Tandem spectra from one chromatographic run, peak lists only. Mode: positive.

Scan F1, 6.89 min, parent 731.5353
89.061/6
133.086/7
177.112/3
255.231/100
256.235/19
257.239/2
507.275/3
713.505/7
714.509/2
731.537/21

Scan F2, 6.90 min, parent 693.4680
463.251/1
691.461/100
693.467/10

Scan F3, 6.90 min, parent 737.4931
507.279/1
735.487/100
737.493/10

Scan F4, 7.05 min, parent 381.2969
85.101/65
95.086/65
143.012/62
165.091/73
191.179/68
256.240/100
282.201/84
307.997/65
323.128/68
364.300/62

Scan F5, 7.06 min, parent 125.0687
84.045/100

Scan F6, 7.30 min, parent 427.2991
120.082/7
273.251/5
319.318/7
324.295/8
369.305/5
425.291/13
427.302/100

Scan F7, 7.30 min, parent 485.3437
85.034/7
163.152/16
177.050/7
209.134/9
239.149/6
299.262/9
365.235/9
365.282/14
465.405/7
485.344/100

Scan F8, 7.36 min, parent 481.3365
89.062/21
133.087/16
134.088/8
177.111/17
222.142/4
254.044/3
265.161/3
283.262/100
284.265/23
479.336/3

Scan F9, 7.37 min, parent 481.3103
89.061/21
133.087/15
134.089/4
177.110/16
199.169/4
283.230/4
283.263/90
284.266/16
285.270/5
481.309/100

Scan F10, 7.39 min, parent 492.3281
81.071/9
89.061/16
133.086/5
166.089/8
177.111/7
239.236/7
240.234/6
283.263/100
284.266/28
333.189/5

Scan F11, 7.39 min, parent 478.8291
85.103/6
89.062/11
133.088/12
177.114/18
199.166/8
240.239/6
265.153/8
283.263/100
284.264/12
470.323/6

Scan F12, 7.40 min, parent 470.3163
89.059/14
133.087/10
144.078/9
177.109/7
232.131/6
239.236/10
240.240/7
283.264/100
284.264/35
470.318/19

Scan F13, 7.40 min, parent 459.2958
89.061/13
133.087/21
177.113/12
178.117/4
221.136/4
239.236/4
283.262/100
284.268/12
457.353/5
459.294/96

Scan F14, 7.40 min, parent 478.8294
81.077/12
89.062/17
98.983/15
129.053/14
166.092/12
171.139/12
177.114/15
239.241/19
283.262/100
284.269/25

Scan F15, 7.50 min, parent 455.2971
98.991/9
121.099/6
137.005/7
163.147/5
227.150/4
263.207/5
289.276/4
390.126/4
453.313/14
455.296/100

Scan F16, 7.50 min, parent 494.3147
89.061/5
188.111/4
221.136/5
255.230/4
283.262/100
284.263/25
285.269/6
286.270/4
309.280/6
494.314/7

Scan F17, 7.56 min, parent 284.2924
81.071/74
85.102/55
87.045/68
95.086/100
123.118/70
184.056/70
231.897/36
282.750/89

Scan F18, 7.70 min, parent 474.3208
85.104/19
89.060/58
133.086/21
164.104/34
177.107/26
309.281/42
310.290/16
471.315/48
472.319/22
474.316/100

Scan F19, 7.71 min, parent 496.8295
89.058/23
144.061/11
152.104/11
166.088/11
182.157/11
243.146/12
281.718/12
283.260/12
494.571/100
496.832/83

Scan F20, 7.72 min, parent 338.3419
97.104/9
111.119/13
114.087/10
205.890/11
221.210/8
235.242/9
240.236/9
295.202/8
322.322/8
338.344/100

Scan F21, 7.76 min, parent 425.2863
121.105/7
162.901/5
213.119/5
271.207/5
368.226/4
383.130/6
403.070/6
423.074/9
423.258/4
425.285/100

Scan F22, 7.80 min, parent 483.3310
80.058/7
133.084/5
254.203/5
298.078/5
340.262/5
385.314/6
481.284/9
481.350/100
481.556/5
483.331/32

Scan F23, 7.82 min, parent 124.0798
83.060/100
107.060/25

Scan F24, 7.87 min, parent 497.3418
81.073/9
98.984/11
311.302/11
481.073/7
494.311/10
494.564/43
494.817/24
495.321/22
495.562/39
497.343/100

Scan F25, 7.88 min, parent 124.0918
83.060/100
115.919/42

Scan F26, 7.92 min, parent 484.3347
83.084/5
89.053/8
117.089/25
133.086/7
144.079/5
179.184/5
310.049/5
311.295/100
312.294/26
313.290/11

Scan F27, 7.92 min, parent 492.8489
89.061/25
109.105/3
133.086/16
155.098/3
177.110/8
221.133/6
267.269/3
283.165/3
311.294/100
312.297/11

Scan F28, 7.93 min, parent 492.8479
83.089/11
89.061/11
121.009/6
133.088/28
173.152/6
268.275/6
311.293/100
312.243/6
312.296/17
353.958/6

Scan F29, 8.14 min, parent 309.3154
81.075/25
85.102/24
97.103/28
149.127/22
151.141/21
218.870/21
267.262/21
309.312/100

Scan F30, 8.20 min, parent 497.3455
177.117/1
194.203/1
311.287/2
317.322/2
371.064/1
469.315/2
494.361/2
494.566/21
495.575/7
497.345/100

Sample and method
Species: Homo sapiens
MS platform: maXis impact HD
Run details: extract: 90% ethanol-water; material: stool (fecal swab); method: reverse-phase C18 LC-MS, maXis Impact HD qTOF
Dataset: American Gut Phase 1 - Metabolomics
